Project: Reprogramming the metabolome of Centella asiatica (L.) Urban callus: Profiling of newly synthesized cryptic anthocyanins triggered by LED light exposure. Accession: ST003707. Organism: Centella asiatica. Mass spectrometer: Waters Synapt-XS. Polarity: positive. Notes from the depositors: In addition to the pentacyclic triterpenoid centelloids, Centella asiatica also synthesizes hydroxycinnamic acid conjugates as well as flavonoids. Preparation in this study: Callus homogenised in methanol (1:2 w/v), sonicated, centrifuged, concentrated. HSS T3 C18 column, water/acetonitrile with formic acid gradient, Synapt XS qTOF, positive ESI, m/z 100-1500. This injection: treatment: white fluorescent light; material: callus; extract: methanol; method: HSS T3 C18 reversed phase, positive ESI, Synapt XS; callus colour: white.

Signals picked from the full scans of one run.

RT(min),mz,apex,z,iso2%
9.60,439.324,2.4e2,1,-
9.61,419.199,4.3e2,-,-
9.61,516.186,3.3e2,1,-
9.61,343.146,3.5e2,-,-
9.62,456.209,2.5e2,-,-
9.62,565.161,5.5e2,-,-
9.62,946.416,4.9e2,1,-
9.62,456.223,2.8e2,1,-
9.62,195.081,5.0e2,-,-
9.62,553.167,2.9e2,-,-
9.63,437.142,6.0e2,1,-
9.63,946.435,5.8e2,-,-
9.63,639.179,4.5e2,-,-
9.63,455.153,2.6e2,-,-
9.63,439.329,2.6e2,-,-
9.64,628.300,2.9e2,-,-
9.64,1233.379,2.9e2,1,-
9.64,587.184,5.7e2,1,-
9.64,551.184,5.6e2,1,-
9.64,633.266,4.7e2,1,-
9.64,371.180,4.2e2,-,-
9.64,553.328,2.7e2,1,29
9.64,200.005,2.5e2,-,-
9.65,639.188,4.5e2,1,21
9.65,337.110,2.6e2,-,-
9.65,535.165,2.4e2,-,-
9.65,194.132,2.3e2,-,-
9.66,319.107,6.0e2,1,-
9.66,224.150,3.4e2,-,-
9.66,918.407,3.1e2,1,-
9.66,505.654,2.4e2,-,-
9.67,535.146,2.5e2,1,-
9.67,690.253,2.6e2,1,-
9.67,354.318,2.4e2,-,-
9.67,934.400,8.3e2,1,-
9.67,684.302,4.7e2,1,-
9.67,505.150,3.1e2,-,-
9.68,401.190,4.8e2,1,-
9.68,946.451,2.6e2,-,-
9.68,689.250,4.8e2,-,-
9.68,532.185,3.4e2,1,-
9.68,599.186,3.2e2,-,-
9.69,341.267,3.2e2,-,-
9.70,589.235,3.5e2,1,-
9.70,419.203,3.4e2,-,-
9.70,354.311,3.2e2,-,-
9.70,750.307,2.8e2,-,-
9.70,247.186,5.1e2,-,-
9.70,249.132,3.7e2,-,-
9.71,917.406,4.4e2,-,-
9.71,689.259,3.8e2,-,-
9.71,303.109,5.2e2,-,-
9.71,548.657,3.1e2,1,-
9.71,918.421,2.6e2,-,-
9.72,916.415,8.7e2,-,-
9.72,719.305,6.4e2,-,-
9.72,573.165,2.5e2,-,-
9.72,654.292,2.4e2,-,-
9.72,720.319,4.8e2,-,-
9.73,619.251,8.3e2,-,-
9.73,200.003,3.4e2,-,-
9.73,617.215,2.8e2,-,-
9.73,187.141,2.7e2,-,-
9.73,917.390,2.4e2,-,-
9.73,617.189,3.7e2,-,-
9.75,319.107,8.9e2,1,-
9.75,195.081,3.8e2,-,-
9.75,419.206,3.7e2,-,-
9.75,688.302,2.9e2,-,-
9.76,557.325,4.5e2,-,-
9.76,441.138,2.6e2,-,-
9.77,548.161,6.1e2,-,-
9.77,548.153,6.4e2,-,-
9.77,916.432,2.7e2,-,-
9.78,224.146,3.6e2,-,-
9.78,435.203,2.4e2,-,-
9.79,622.260,4.8e2,1,-
9.79,627.229,3.5e2,1,-
9.79,627.205,3.4e2,1,24
9.79,548.666,3.1e2,2,-
9.79,946.417,2.5e2,-,-
9.80,569.210,6.8e2,1,14
9.80,171.163,3.1e2,-,-
9.80,565.169,3.0e2,-,-
9.80,569.218,5.9e2,-,-
9.80,379.226,4.5e2,1,-
9.80,307.120,3.7e2,-,-
9.80,627.214,3.6e2,1,-
9.80,200.004,2.9e2,-,-
9.80,423.124,2.7e2,-,-
9.80,533.212,2.6e2,-,-
9.80,946.438,2.3e2,-,-
9.80,719.331,4.1e2,1,-
9.80,719.305,3.9e2,1,-
9.80,553.175,3.3e2,-,-
9.80,917.443,2.9e2,1,-
9.81,354.309,3.0e2,-,-
9.81,369.150,2.7e2,-,-
9.81,595.335,2.6e2,1,-
9.82,514.177,4.9e2,-,-
9.82,917.418,4.2e2,-,-
9.82,595.345,2.6e2,-,-
9.82,917.393,2.5e2,-,-
9.82,601.194,2.3e2,-,-
9.82,523.161,3.2e2,-,-
9.82,551.314,2.6e2,-,-
9.82,441.208,3.5e2,-,-
9.82,548.658,3.0e2,-,-
9.84,513.175,5.1e2,-,-
9.84,187.141,2.7e2,-,-
9.84,355.183,2.7e2,-,-
9.85,417.187,3.9e2,-,-
9.85,815.333,7.6e2,-,-
9.85,351.149,6.1e2,-,-
9.85,637.260,4.7e2,-,-
9.85,466.282,3.4e2,-,-
9.85,816.326,3.3e2,-,-
9.85,369.161,3.3e2,-,-
9.85,444.294,8.1e2,-,-
9.85,815.358,6.5e2,1,22
9.85,1250.445,2.5e2,-,-
9.86,797.325,2.6e2,-,-
9.86,816.341,3.5e2,-,-
9.87,916.418,4.7e2,-,-
9.87,186.070,6.7e2,-,-
9.87,419.203,6.2e2,-,-
9.87,420.210,4.8e2,-,-
9.87,889.334,3.3e2,-,-
9.87,267.144,3.2e2,-,-
9.87,779.249,3.0e2,-,-
9.87,455.154,8.5e2,1,-
9.87,1236.380,5.3e2,1,-
9.87,1255.386,3.7e2,1,-
9.87,1250.419,3.3e2,-,-
9.87,640.177,3.1e2,-,-
9.87,553.341,2.4e2,1,-
9.87,478.173,2.4e2,-,-
9.88,1250.391,3.0e2,-,-
9.88,236.110,6.5e2,-,-
9.88,600.186,4.3e2,-,-
9.88,261.083,3.6e2,-,-
9.88,158.073,2.5e2,-,-
9.88,585.166,5.0e2,-,-
9.89,1250.444,3.0e2,-,-
9.89,541.307,2.3e2,-,-
9.89,204.082,3.4e2,-,-
9.89,551.313,2.6e2,-,-
9.89,889.352,2.5e2,1,-
9.89,280.120,2.4e2,-,-
9.90,441.208,8.4e2,1,-
9.90,436.253,8.1e2,1,-
9.90,589.243,4.3e2,-,-
9.90,424.125,3.8e2,-,-
9.90,1255.368,3.3e2,-,-
9.90,509.133,3.2e2,-,-
9.90,375.203,3.6e2,-,-
9.90,375.218,2.4e2,-,-
9.91,428.299,4.0e2,-,-
9.91,535.153,3.9e2,1,-
9.91,369.107,2.6e2,2,-
9.91,856.779,2.4e2,2,-
9.91,856.257,3.5e2,2,-
9.92,171.161,2.8e2,-,-
9.92,364.213,2.4e2,-,-
9.93,371.178,4.8e2,-,-
9.93,718.309,3.0e2,1,-
9.93,828.254,2.7e2,-,-
9.93,442.278,2.6e2,-,-
9.94,475.171,5.6e2,1,-
9.95,455.259,4.9e2,1,-
9.95,219.119,3.7e2,-,-
9.95,522.258,5.7e2,1,-
9.95,618.223,3.0e2,-,-
9.95,543.189,2.7e2,-,-
9.95,280.117,2.4e2,-,-
9.95,635.254,2.4e2,1,-
9.97,247.186,6.7e2,-,-
9.98,358.123,4.2e2,-,-
9.98,339.113,3.3e2,-,-
9.98,398.157,2.6e2,-,-
9.98,321.100,7.0e2,1,-
9.98,313.133,4.4e2,-,-
9.98,615.310,3.4e2,1,-
9.99,295.118,3.2e2,-,-
9.99,398.150,2.3e2,-,-
9.99,339.119,2.4e2,-,-
10.00,580.367,3.2e2,-,-
10.00,580.394,3.0e2,-,-
10.00,1170.376,2.3e2,-,-
10.01,1169.308,4.9e2,-,-
10.01,207.141,3.6e2,-,-
10.01,580.378,3.4e2,-,-
10.01,607.153,6.4e2,-,-
10.01,181.064,5.6e2,-,-
10.01,407.119,4.2e2,-,-
10.01,1191.296,2.7e2,1,30
10.02,1169.336,6.8e2,1,33
10.02,423.124,4.9e2,-,-
10.02,1170.316,3.8e2,1,-
10.02,718.311,2.7e2,-,-
